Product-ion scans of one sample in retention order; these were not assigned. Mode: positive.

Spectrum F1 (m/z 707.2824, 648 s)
strong (>30%): 365.133
medium (5-30%): 366.135 311.289 705.528 703.515 705.492
weak (<5%): 167.092 349.191 278.263 110.096 703.757 148.937 379.248 181.046

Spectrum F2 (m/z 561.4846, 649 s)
strong (>30%): 275.160 561.482 276.163
medium (5-30%): 559.436 333.279 303.192 261.140 334.275 559.511
weak (<5%): 81.066 193.082 379.231 147.113 559.384

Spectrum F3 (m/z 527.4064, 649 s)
strong (>30%): 243.130 527.404
medium (5-30%): 525.410 244.137 525.352 158.968 273.141 81.067 132.993 169.157
weak (<5%): 193.064 212.120 384.959 313.183

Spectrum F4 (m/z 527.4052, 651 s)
strong (>30%): 243.133 527.402
medium (5-30%): 244.135 525.414 525.359 89.056 98.063 253.115 228.154 133.086 107.081 243.098 125.126 127.108

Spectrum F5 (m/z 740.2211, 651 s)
strong (>30%): 562.518 175.130 724.571 544.507 262.250 563.525 563.385 737.494
medium (5-30%): 291.211 117.086 99.079 409.266 725.576 233.171

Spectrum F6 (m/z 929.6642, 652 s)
strong (>30%): 929.665 365.135 927.705 117.089
medium (5-30%): 175.135 273.187 926.690 587.500 99.079 927.651 291.219 764.560 233.170 302.206

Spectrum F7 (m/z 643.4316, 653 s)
strong (>30%): 643.428
medium (5-30%): 233.072 385.230 641.478 371.238 333.173 121.097 152.115 297.236 264.268 149.093 359.177 411.359 283.260

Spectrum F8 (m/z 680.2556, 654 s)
strong (>30%): 365.135 337.103
medium (5-30%): 366.139 338.109
weak (<5%): 361.234 243.094 167.101 677.519 396.338 151.107 644.425 678.573 677.566 678.496

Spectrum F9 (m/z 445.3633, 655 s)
strong (>30%): 443.332 315.095 259.030 180.054
medium (5-30%): 389.171 179.068 333.105 173.128 149.021 97.097 260.033 153.089 195.963 277.042

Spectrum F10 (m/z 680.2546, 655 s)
strong (>30%): 365.134 337.101
medium (5-30%): 366.137 338.108 367.141 132.098 677.517
weak (<5%): 267.113 339.110 677.562 678.519 363.244 107.084 86.090

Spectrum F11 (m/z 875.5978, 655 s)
strong (>30%): 337.102 561.484
medium (5-30%): 338.104 562.488 875.588 563.481 307.261 873.634
weak (<5%): 872.617 873.675 309.277 513.393 177.164 157.118

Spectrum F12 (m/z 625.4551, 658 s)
strong (>30%): 505.335 447.294 175.130 233.173 117.086 561.483 389.251 325.195 623.453 563.370 621.415 115.071 186.124 623.489

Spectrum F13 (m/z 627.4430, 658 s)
strong (>30%): 561.485 447.290 505.340 389.248 448.294 563.372 621.416 625.490 233.172 157.118 117.087
medium (5-30%): 215.141 562.491 175.132

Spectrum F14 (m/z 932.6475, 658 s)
strong (>30%): 932.654 929.666 365.137 930.165 929.161 117.088 930.667 186.122 215.144 244.163 302.205
medium (5-30%): 366.140 233.171 447.294

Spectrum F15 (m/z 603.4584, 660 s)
strong (>30%): 319.185
medium (5-30%): 603.456 320.190 601.443 317.173
weak (<5%): 321.191 411.357 601.543 365.140 366.136 227.198 219.204 259.161 319.270

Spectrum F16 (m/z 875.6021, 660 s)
strong (>30%): 337.103 561.484
medium (5-30%): 338.105 562.489
weak (<5%): 309.281 873.625 339.109 563.495 533.411 337.166 293.143 737.502 557.426 239.148

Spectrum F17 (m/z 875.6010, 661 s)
strong (>30%): 337.103 561.484
medium (5-30%): 338.104 562.488
weak (<5%): 873.622 339.113 233.169 309.273 875.611 533.409 139.107 115.072 334.271 457.311

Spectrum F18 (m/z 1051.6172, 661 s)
strong (>30%): 1051.621
medium (5-30%): 1049.605 453.034 640.236
weak (<5%): 826.444 653.342 639.245 293.144 573.889 854.506 956.570 1048.581 423.353 231.159

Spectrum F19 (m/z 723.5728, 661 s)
strong (>30%): 723.570 721.561 587.501
medium (5-30%): 308.264 307.262 588.491 262.249 232.833 645.423 361.232 309.270 720.549 546.507 219.110

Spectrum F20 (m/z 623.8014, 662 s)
strong (>30%): 175.128 505.337 621.417 233.172 563.376 447.289 117.087 291.221 389.250 115.071 445.275 506.338 467.309
medium (5-30%): 438.283

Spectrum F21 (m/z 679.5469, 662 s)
strong (>30%): 365.132 337.102 679.545
medium (5-30%): 366.137 677.525 338.109
weak (<5%): 86.091 109.096 227.202 262.244 676.505 367.136 282.247 672.777

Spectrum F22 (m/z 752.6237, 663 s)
strong (>30%): 227.196
medium (5-30%): 752.617 228.200 749.502 216.918 749.543 411.359 312.298 750.605 311.285 283.259 133.085
weak (<5%): 445.205 561.483

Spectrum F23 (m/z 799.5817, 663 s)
strong (>30%): 227.197 796.651 797.643 175.130 117.087 561.474 233.169 261.106 115.073 157.116
medium (5-30%): 587.487 186.120 291.219 389.256

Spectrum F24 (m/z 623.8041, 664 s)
strong (>30%): 447.293 175.128 505.337 621.421 233.172 117.087 563.379 291.213 389.252 115.071 157.118 331.207
medium (5-30%): 313.198 380.243

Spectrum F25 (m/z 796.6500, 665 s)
strong (>30%): 227.198
medium (5-30%): 228.202 117.087 283.264 796.648 233.173 175.132 505.338 133.081 561.483 587.509 621.430 563.363 261.110

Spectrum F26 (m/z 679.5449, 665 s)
strong (>30%): 365.133 679.548 337.103
medium (5-30%): 366.136 338.106 677.525 676.532 308.265
weak (<5%): 367.150 391.245 118.096 677.476 392.251 265.234

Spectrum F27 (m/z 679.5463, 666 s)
strong (>30%): 365.134 679.544 337.101
medium (5-30%): 677.528 366.134 338.104 367.141
weak (<5%): 161.088 147.113 309.273 391.248 561.483 397.194 401.234

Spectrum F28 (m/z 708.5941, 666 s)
strong (>30%): 227.197 365.132
medium (5-30%): 366.135 228.199 705.526 708.602 271.218 311.294 367.144
weak (<5%): 429.282 99.038 167.146 563.489 295.152

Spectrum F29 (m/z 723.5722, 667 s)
strong (>30%): 723.567 721.555 587.497 262.248
medium (5-30%): 588.501 720.604 263.163 280.262 471.307 721.491 161.137 163.100 295.165 178.191

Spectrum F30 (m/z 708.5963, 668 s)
strong (>30%): 227.196 365.132
medium (5-30%): 366.137 228.202 708.591 311.296 706.476 117.086 705.535
weak (<5%): 133.081 562.489 107.078 243.096 184.069

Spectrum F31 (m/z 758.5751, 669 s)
strong (>30%): 184.069 758.582
medium (5-30%): 323.257 445.227 756.543 307.259 561.485 227.195 309.269 757.030 305.242 755.521 446.218 755.608

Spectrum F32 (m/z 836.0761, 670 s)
strong (>30%): 493.384 365.133 494.384
medium (5-30%): 366.137 226.953 307.258 513.390 833.602 233.174 115.069 832.601 133.082 562.483 309.274

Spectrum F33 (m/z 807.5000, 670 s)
strong (>30%): 493.385 337.103
medium (5-30%): 494.387 338.105 495.389
weak (<5%): 184.072 381.261 309.276 805.589 382.263 803.551 804.227 267.157 310.278

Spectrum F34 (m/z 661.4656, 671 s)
strong (>30%): 227.197 661.464 659.486
medium (5-30%): 225.071 658.507 489.318 311.294 549.342 125.065 601.438 124.080 404.248 226.083 271.227

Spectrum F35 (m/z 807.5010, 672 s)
strong (>30%): 493.385 494.390
medium (5-30%): 337.102 338.108
weak (<5%): 495.391 381.260 339.106 309.278

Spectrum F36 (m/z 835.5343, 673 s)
strong (>30%): 493.384 365.135
medium (5-30%): 494.387 307.262 309.277 366.137 495.391 226.946
weak (<5%): 513.391 381.258 117.087 557.424 310.285 293.135

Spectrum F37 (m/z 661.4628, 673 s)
strong (>30%): 227.199 659.468 661.465
medium (5-30%): 311.294 658.500 225.076 249.116 345.205 364.194 231.056 403.236 291.149
weak (<5%): 108.079 100.107

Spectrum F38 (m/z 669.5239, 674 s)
strong (>30%): 669.525
medium (5-30%): 323.255 365.135 387.249 667.565 325.190 227.194 411.239 667.516 187.153 384.224
weak (<5%): 217.157 401.225 666.580

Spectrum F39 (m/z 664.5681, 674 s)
strong (>30%): 227.197
medium (5-30%): 365.132 662.469 661.451 228.201 661.503
weak (<5%): 262.253 183.208 662.540 383.217 347.256 126.094 363.216 377.189

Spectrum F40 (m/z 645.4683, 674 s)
strong (>30%): 643.487 645.471 387.247 175.131 115.071
medium (5-30%): 621.420 233.170 186.121 587.502 427.317 642.449 563.378 496.336 137.101

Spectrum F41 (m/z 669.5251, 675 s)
strong (>30%): 669.525
medium (5-30%): 365.133 323.256 387.243 227.196 667.509 387.224 228.202 366.134 666.556 667.568
weak (<5%): 383.220 401.224 666.607

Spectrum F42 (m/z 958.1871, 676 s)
strong (>30%): 958.184 175.130 117.087 365.137 233.171 331.237 955.717 157.115 613.510 115.073 215.159 621.409 302.200 956.214

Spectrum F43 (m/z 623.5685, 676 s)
strong (>30%): 227.198 228.200 621.421 447.294 505.325
medium (5-30%): 563.373 389.248 621.537 621.504 255.226 147.118 380.245 369.238 438.282

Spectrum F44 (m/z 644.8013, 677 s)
strong (>30%): 233.171 563.370 505.331 175.131 447.287 389.249 621.419 642.479 503.319 115.070 176.131 186.120 117.087 291.211

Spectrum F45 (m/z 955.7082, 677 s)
strong (>30%): 365.133 175.129 117.086 955.707 233.171 613.526
medium (5-30%): 911.616 215.141 302.203 309.229 953.713 291.207 366.134 563.371

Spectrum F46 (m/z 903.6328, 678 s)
strong (>30%): 365.133
medium (5-30%): 561.483 366.138 337.103 587.503 588.504 562.483
weak (<5%): 338.101 367.142 226.946 900.701 900.649 901.597 589.513

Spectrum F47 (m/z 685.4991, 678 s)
strong (>30%): 685.504 401.227
medium (5-30%): 402.233 683.488 403.244 283.258 262.249 177.083 614.524 97.070 682.563 251.160 615.504 364.250

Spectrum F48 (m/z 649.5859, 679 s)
strong (>30%): 337.102
medium (5-30%): 338.103 647.476 647.446 505.332
weak (<5%): 646.472 371.242 647.768 313.192 621.419 447.293 145.097 563.371 331.207

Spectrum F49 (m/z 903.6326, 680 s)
strong (>30%): 365.134
medium (5-30%): 366.137 561.484 337.106 587.503 588.503 562.490 367.141 338.111
weak (<5%): 563.490 226.947 899.679 901.673 309.272

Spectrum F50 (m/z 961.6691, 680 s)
strong (>30%): 958.687 961.672 958.190 959.679 959.188
medium (5-30%): 215.143 157.119 233.173 447.292 175.130 244.165 563.381 679.466 186.122

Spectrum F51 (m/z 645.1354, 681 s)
strong (>30%): 175.131 233.170 447.297 505.334 389.247 117.086 157.119 563.377 621.410 186.122 291.212 244.163
medium (5-30%): 643.494 409.265

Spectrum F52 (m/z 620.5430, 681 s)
strong (>30%): 227.198
medium (5-30%): 307.185 228.200 319.185
weak (<5%): 617.524 227.166 308.192 117.088 310.135 236.226 561.478 183.114 617.473 195.101

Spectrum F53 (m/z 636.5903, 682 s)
strong (>30%): 634.504 633.494 337.102 325.193 117.086
medium (5-30%): 313.194 636.584 338.107 175.137 100.126 115.072 125.096 387.238 149.135

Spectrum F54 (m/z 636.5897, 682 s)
strong (>30%): 633.513 337.098 325.196 634.496 636.584
medium (5-30%): 389.244 505.333 267.067 338.108 503.307 191.104 621.408 299.259 475.278

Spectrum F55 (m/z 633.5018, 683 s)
strong (>30%): 633.499 631.448
medium (5-30%): 631.503 347.226 151.094 630.478 117.093 563.492 307.269 562.480 263.251 291.214 177.172 99.071

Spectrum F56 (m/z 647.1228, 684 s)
strong (>30%): 337.102 447.289 505.331 233.174 563.372 621.416 117.088 389.243 175.130
medium (5-30%): 409.261 331.207 215.142 380.242 622.422

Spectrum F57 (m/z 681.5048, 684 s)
strong (>30%): 365.134 337.104 613.514
medium (5-30%): 401.229 366.139 614.518 361.232 679.545 338.107
weak (<5%): 209.116 679.501 678.554 267.149 129.051

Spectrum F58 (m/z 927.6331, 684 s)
strong (>30%): 613.517 337.104 614.516
medium (5-30%): 365.137 338.107 587.500 615.520
weak (<5%): 795.531 97.058 679.461 175.126 737.497 418.282 588.540

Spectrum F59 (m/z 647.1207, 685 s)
strong (>30%): 337.102 389.252 447.291 117.087 505.337 563.379 233.172 175.128 621.423
medium (5-30%): 438.285 115.072 186.120 409.268 157.118

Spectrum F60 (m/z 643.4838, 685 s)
strong (>30%): 117.087 505.333 233.170 175.128 389.248 447.293 621.414 563.373 186.120 157.120 331.208
medium (5-30%): 643.479 291.216 438.293

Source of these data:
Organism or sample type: Homo sapiens
Acquired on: maXis
Study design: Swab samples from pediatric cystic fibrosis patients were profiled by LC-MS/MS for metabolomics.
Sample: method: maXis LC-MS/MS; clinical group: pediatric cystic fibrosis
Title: Pediatric CF samples
Tags: Cystic fibrosis, pediatric
